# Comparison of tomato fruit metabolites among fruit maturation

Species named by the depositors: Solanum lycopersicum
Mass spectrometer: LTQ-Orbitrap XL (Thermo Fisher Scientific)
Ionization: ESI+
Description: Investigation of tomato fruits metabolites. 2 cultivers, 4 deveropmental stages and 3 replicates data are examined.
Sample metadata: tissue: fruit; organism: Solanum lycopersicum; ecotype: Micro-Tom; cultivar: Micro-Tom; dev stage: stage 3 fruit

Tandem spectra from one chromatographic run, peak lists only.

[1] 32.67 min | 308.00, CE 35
172.90 840
216.79 314
261.86 854
263.02 514
287.76 999

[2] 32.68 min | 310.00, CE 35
147.90 53
273.26 49
290.06 87
291.74 999
293.97 47

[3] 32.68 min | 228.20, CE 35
169.90 379
209.94 875
210.97 999

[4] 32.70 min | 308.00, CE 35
138.83 91
178.99 147
233.80 69
247.78 96
265.79 32
272.32 489
280.75 115
289.71 999
290.75 882

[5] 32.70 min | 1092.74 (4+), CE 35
1052.89 36
1055.61 97
1057.10 66
1059.44 135
1060.12 246
1063.40 42
1064.18 571
1088.18 177
1088.91 208
1092.53 118
1375.25 45
1381.00 285
1413.33 51
1418.74 999

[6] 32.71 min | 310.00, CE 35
153.96 178
168.83 485
170.86 216
250.73 317
265.18 128
274.81 166
281.79 999

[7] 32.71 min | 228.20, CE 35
192.79 999
209.82 831

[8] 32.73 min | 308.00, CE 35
226.77 120
262.95 61
279.78 69
280.73 189
288.84 365
289.94 752
290.72 999

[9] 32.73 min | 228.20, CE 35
192.97 40
210.76 999

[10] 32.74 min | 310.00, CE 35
251.31 404
263.80 999

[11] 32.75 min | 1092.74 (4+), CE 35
1055.38 130
1056.76 89
1057.52 60
1059.70 400
1060.45 223
1063.64 147
1064.43 940
1084.11 52
1088.69 479
1092.63 350
1380.77 308
1381.75 194
1418.43 999
1419.29 788

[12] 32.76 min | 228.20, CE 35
227.69 999

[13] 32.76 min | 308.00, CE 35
172.84 380
261.93 993
279.99 999
280.70 919
284.80 337
300.87 748

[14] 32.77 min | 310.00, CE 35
252.01 325
264.72 104
282.71 463
291.69 999
292.72 461

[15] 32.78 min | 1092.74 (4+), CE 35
1055.15 52
1055.86 75
1057.32 74
1059.97 392
1064.25 617
1088.48 287
1089.21 106
1092.69 165
1375.70 45
1380.76 178
1381.52 189
1413.24 61
1418.09 85
1418.90 999

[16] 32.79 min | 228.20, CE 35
168.79 65
192.87 288
210.78 999

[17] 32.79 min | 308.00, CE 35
280.80 398
281.88 999
291.10 116

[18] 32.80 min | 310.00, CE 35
231.80 110
263.77 183
280.86 41
282.07 79
291.76 999
294.69 69

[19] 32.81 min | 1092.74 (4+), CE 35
1055.56 78
1057.25 55
1059.59 154
1060.25 211
1063.93 321
1064.64 271
1084.07 34
1088.73 338
1092.68 189
1380.42 76
1381.19 216
1413.40 47
1418.10 105
1418.87 999

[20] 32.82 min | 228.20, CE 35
209.93 999

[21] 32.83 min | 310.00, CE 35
159.86 26
195.76 42
246.86 72
247.74 36
267.71 405
281.73 51
291.76 999
292.68 489
300.14 73

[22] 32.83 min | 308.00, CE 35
249.92 70
266.89 61
272.74 230
289.75 999
290.74 704

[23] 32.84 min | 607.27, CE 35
606.91 999

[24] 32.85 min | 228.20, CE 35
227.72 999

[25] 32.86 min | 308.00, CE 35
198.88 1
265.86 1
290.70 1
306.18 1
307.61 999

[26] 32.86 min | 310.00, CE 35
203.95 31
218.75 22
274.87 43
291.87 999
292.90 130

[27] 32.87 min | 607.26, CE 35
606.91 999

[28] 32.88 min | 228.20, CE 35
227.74 999

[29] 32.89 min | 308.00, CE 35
235.14 136
261.75 227
272.81 999
280.74 88
301.72 342

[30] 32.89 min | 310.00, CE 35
245.90 138
263.77 188
264.82 156
291.68 999

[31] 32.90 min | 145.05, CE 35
144.56 999
145.49 17

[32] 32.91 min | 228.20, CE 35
192.78 999

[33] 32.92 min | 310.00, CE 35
249.78 278
264.97 194
268.29 194
274.90 330
279.79 847
282.15 999
286.04 351
300.86 186
307.98 186

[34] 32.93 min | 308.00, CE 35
248.76 999
266.26 300
266.93 597

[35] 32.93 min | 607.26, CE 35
606.90 999

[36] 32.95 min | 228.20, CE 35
227.71 999

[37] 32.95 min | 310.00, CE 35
184.06 272
195.90 68
291.96 908
292.70 999

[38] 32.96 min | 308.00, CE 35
231.81 726
272.25 999
272.93 296
280.71 214
291.23 393

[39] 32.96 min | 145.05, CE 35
144.57 999
145.49 10

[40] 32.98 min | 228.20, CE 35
210.06 827
210.83 999

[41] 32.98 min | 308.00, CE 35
289.79 999
290.79 724

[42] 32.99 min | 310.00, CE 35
171.89 82
193.82 382
211.99 153
230.06 200
235.97 173
249.89 278
266.73 313
268.84 399
274.77 170
282.84 86
289.08 269
291.04 571
291.98 462
292.71 999

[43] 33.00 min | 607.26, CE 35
606.89 999

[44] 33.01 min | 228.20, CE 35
227.76 999

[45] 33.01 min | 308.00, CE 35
262.12 999
279.24 710

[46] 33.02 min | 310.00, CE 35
171.05 108
234.95 403
250.79 207
264.94 117
282.84 67
292.76 999

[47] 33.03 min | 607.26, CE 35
606.85 999

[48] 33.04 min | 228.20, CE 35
227.68 999
228.60 12

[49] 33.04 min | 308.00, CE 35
154.81 219
270.96 260
279.82 999
280.91 600
281.83 673
287.88 260

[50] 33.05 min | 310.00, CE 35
234.74 22
278.99 56
281.78 92
291.74 999
292.77 72

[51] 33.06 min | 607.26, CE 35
606.92 999

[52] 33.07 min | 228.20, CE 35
227.76 999

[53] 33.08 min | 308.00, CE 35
138.86 35
178.81 68
262.73 113
271.97 128
288.88 160
289.77 999
290.76 248
305.26 21

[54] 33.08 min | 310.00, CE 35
250.99 27
291.75 999
292.75 307

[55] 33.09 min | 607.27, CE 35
606.85 999

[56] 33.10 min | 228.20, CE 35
125.85 999
192.92 500

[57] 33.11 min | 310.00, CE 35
168.91 46
200.09 312
248.24 74
263.77 366
266.78 131
273.88 211
290.79 121
291.68 999
292.81 424

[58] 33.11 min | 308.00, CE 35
92.87 194
261.17 119
261.89 69
265.75 231
281.89 414
290.81 999
305.98 383

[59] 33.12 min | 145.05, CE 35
144.53 999

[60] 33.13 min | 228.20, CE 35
209.89 999
210.90 819
211.93 730
